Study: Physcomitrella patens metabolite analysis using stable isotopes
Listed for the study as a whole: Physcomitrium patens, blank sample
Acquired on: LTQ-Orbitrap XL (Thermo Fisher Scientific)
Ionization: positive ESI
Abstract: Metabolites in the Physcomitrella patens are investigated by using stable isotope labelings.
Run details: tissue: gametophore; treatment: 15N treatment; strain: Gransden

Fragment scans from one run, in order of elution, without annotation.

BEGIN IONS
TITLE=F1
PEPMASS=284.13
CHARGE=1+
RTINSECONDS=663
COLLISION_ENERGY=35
87.15 26
105.04 100
134.16 5
135.19 6
222.89 4
238.01 7
239.27 11
240.02 5
242.95 14
247.32 9
248.45 9
265.61 17
266.22 41
266.98 46
268.06 10
269.23 5
275.27 5
END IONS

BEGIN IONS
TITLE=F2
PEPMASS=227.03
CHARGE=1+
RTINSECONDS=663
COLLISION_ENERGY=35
154.97 30
169.15 4
181.07 6
185.07 5
185.94 16
191.04 6
206.04 9
209.08 100
211.08 5
226.98 6
END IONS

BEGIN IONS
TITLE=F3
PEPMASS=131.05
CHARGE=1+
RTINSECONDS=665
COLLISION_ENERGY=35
85.03 100
END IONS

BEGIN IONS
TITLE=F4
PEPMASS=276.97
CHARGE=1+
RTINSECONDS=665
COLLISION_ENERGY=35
189.99 4
205.01 100
235.45 5
236.07 9
259.07 8
END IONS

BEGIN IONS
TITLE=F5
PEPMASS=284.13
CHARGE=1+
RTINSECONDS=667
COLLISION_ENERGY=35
87.09 19
105.08 100
239.15 14
241.87 5
242.79 4
247.30 5
248.39 5
255.96 5
266.10 45
266.94 43
268.04 8
269.09 4
END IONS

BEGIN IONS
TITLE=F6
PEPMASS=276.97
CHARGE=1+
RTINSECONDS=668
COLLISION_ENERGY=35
204.89 100
221.21 4
235.24 4
235.99 11
259.03 10
END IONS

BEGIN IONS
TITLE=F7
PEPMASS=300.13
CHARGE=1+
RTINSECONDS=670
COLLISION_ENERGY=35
103.10 16
120.98 100
259.02 6
282.30 44
282.95 81
END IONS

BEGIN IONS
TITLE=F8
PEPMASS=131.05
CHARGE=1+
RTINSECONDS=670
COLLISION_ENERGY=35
85.03 100
END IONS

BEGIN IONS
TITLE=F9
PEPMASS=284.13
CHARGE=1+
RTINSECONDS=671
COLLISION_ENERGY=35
87.07 25
105.05 100
239.15 8
265.57 13
266.58 80
268.15 10
END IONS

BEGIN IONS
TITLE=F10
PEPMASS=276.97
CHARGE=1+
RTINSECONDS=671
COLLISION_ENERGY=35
204.99 100
221.12 4
235.97 6
259.12 7
END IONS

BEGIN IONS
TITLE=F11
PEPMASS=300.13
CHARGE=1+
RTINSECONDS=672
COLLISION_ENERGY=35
103.14 15
120.98 100
282.20 27
282.97 89
END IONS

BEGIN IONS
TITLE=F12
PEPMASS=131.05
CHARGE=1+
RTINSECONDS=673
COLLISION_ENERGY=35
85.03 100
END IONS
